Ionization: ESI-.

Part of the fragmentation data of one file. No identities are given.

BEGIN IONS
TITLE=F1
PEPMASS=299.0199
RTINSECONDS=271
255.030 999
299.023 573
227.035 188
END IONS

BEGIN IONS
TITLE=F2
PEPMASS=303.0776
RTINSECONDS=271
303.081 999
276.067 995
259.061 265
248.072 72
221.061 58
202.079 57
249.056 57
END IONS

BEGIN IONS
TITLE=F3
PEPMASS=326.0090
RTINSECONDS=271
326.009 999
202.079 69
END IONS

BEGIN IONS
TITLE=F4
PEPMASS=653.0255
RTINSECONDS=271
653.026 999
79.957 144
481.042 69
479.027 68
80.965 45
202.079 31
480.033 24
END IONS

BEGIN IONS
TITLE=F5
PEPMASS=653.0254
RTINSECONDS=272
653.026 999
79.957 138
479.026 69
481.042 66
80.965 46
480.033 22
END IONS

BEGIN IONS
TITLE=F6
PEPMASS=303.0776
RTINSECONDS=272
276.067 999
303.080 888
259.061 240
202.079 104
248.072 66
249.056 60
221.061 52
END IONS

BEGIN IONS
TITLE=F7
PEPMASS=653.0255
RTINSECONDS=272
653.026 999
79.957 139
479.026 72
481.042 68
80.965 43
202.079 36
480.032 24
END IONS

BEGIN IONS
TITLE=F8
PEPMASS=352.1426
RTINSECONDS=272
352.143 999
END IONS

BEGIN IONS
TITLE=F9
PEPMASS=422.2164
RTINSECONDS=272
353.146 999
175.051 609
352.140 594
251.002 299
176.055 287
171.984 278
202.079 254
336.144 221
174.043 176
END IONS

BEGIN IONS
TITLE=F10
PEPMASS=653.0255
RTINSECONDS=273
653.026 999
79.957 495
479.027 292
80.965 142
202.079 99
481.041 83
415.063 39
248.015 37
171.983 36
END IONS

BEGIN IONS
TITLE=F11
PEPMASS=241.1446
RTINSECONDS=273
241.145 999
169.123 164
END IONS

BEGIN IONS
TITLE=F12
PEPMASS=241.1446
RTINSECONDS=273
241.145 999
169.123 160
END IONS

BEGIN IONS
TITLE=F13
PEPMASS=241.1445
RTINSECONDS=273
241.144 999
END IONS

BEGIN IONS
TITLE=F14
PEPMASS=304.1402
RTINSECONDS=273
241.144 999
61.988 131
202.079 109
169.123 69
END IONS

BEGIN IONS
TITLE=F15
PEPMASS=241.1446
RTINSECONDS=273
241.145 999
END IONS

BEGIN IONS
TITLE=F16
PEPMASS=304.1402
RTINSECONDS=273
241.145 999
202.079 225
END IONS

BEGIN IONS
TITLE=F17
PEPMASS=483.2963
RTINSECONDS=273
483.296 999
END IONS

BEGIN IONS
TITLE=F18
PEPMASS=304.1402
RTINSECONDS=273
241.145 999
61.988 136
202.079 94
169.123 78
END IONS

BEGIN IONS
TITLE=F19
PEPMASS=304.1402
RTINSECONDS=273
241.145 999
END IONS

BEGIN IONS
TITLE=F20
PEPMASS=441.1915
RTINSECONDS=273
441.191 999
END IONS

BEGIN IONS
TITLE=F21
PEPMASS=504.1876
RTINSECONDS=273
504.188 999
END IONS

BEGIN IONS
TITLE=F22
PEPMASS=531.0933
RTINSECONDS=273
531.093 999
END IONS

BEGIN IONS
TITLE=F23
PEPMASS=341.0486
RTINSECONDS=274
341.049 999
313.054 40
202.079 32
108.022 30
285.059 22
END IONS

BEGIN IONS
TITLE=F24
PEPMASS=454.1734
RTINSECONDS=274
454.174 999
END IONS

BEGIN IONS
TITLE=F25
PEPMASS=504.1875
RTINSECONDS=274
61.988 999
504.189 107
202.079 77
END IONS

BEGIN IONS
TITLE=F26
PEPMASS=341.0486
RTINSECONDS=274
341.049 999
313.054 38
108.022 36
202.079 36
END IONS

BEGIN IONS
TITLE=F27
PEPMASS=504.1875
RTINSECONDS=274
61.988 999
504.188 110
202.079 54
END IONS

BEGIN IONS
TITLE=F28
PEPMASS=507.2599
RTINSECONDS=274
507.260 999
END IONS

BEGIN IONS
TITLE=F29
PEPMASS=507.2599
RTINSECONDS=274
196.038 999
265.108 798
241.145 177
END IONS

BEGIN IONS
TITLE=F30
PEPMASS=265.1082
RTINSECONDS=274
265.108 999
END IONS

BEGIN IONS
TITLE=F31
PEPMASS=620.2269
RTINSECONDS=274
504.188 999
620.227 462
487.197 319
505.191 276
265.108 260
488.201 82
506.193 57
266.112 42
END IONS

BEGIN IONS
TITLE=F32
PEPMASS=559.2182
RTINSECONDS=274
559.218 999
END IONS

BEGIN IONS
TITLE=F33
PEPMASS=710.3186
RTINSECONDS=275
710.319 999
END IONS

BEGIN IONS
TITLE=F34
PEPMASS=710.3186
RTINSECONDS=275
468.166 999
392.150 245
424.179 198
202.079 112
365.126 107
406.166 78
END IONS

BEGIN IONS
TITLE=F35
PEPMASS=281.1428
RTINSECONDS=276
281.143 999
END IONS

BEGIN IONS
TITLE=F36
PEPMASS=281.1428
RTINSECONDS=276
281.143 999
96.960 182
END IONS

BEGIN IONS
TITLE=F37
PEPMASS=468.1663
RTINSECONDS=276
468.166 999
END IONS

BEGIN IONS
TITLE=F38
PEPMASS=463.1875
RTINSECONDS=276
463.188 999
END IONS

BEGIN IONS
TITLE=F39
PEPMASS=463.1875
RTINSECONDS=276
175.027 999
394.116 915
463.186 760
176.035 326
221.082 205
202.079 79
END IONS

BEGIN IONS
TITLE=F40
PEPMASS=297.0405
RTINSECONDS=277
297.041 999
END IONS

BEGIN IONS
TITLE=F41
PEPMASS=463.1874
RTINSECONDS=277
175.027 999
176.035 486
394.114 387
202.079 66
147.033 50
148.040 45
END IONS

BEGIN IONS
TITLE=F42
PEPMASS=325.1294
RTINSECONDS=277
325.129 999
END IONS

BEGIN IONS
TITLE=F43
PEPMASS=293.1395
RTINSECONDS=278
293.140 999
249.150 398
END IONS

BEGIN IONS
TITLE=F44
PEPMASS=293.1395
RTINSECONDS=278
293.139 999
END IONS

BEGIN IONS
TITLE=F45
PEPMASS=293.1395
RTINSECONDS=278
293.140 999
249.150 400
END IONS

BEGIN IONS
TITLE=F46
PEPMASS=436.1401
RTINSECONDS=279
436.140 999
END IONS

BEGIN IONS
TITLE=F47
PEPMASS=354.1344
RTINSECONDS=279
176.035 999
354.135 528
END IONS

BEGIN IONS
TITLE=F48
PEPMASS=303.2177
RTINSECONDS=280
303.218 999
END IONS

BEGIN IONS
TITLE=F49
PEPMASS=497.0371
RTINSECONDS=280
497.037 999
END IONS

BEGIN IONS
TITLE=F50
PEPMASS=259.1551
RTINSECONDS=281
259.155 999
END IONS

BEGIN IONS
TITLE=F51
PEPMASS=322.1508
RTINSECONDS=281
322.151 999
END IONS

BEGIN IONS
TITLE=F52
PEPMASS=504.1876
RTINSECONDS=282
61.988 999
202.079 46
END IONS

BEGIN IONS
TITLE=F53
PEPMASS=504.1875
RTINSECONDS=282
441.192 999
504.188 382
442.195 275
438.192 198
443.198 49
439.196 47
END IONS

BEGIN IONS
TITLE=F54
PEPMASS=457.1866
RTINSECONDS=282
413.197 999
457.186 185
END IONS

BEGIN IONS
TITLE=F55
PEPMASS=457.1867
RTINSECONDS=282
413.197 999
457.184 243
END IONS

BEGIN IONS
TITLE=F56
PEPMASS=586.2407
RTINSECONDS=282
586.241 999
END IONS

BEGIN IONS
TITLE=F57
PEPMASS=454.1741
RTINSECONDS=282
454.174 999
452.171 37
END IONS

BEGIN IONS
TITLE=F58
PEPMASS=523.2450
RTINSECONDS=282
523.245 999
END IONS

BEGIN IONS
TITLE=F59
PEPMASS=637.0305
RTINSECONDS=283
637.031 999
79.957 130
479.027 72
80.965 45
202.079 42
END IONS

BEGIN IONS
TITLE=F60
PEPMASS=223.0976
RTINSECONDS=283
223.098 999
END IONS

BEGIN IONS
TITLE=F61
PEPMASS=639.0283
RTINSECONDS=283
637.031 999
639.029 157
END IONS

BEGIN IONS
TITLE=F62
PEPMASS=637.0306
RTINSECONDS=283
637.031 999
79.957 136
479.026 74
80.965 48
480.033 22
202.079 8
END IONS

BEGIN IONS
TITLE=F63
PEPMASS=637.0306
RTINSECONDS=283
637.030 999
79.957 132
479.026 66
202.079 52
80.965 45
480.034 18
END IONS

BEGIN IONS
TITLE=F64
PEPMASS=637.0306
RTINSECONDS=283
637.030 999
79.957 130
479.027 71
70.782 50
END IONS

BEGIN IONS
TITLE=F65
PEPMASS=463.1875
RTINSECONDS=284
463.188 999
END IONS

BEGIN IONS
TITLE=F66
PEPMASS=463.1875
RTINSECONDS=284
394.117 999
463.188 876
335.068 209
END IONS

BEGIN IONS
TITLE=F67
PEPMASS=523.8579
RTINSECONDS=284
126.905 999
523.858 565
454.174 148
396.953 144
202.079 103
270.049 51
END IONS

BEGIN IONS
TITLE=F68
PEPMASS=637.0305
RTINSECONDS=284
637.030 999
79.957 142
479.026 74
80.965 51
202.079 45
480.033 24
END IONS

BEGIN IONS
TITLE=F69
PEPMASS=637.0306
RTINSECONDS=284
637.030 999
79.957 464
479.027 308
80.965 147
251.002 56
171.984 53
415.064 39
480.032 32
108.022 31
202.079 22
END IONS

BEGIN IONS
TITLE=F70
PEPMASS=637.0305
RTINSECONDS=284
637.030 999
79.957 136
479.026 74
80.965 46
480.033 22
202.079 9
END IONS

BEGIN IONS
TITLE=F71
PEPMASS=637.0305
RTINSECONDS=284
637.031 999
79.957 139
479.027 76
80.965 49
END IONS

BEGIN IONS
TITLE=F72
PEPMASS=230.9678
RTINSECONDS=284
80.917 999
230.968 877
202.079 60
186.978 54
END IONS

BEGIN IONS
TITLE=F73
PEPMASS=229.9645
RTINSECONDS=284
80.917 999
229.964 819
185.974 76
202.079 76
END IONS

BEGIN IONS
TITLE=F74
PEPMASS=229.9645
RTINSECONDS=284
80.917 999
229.965 809
202.079 115
END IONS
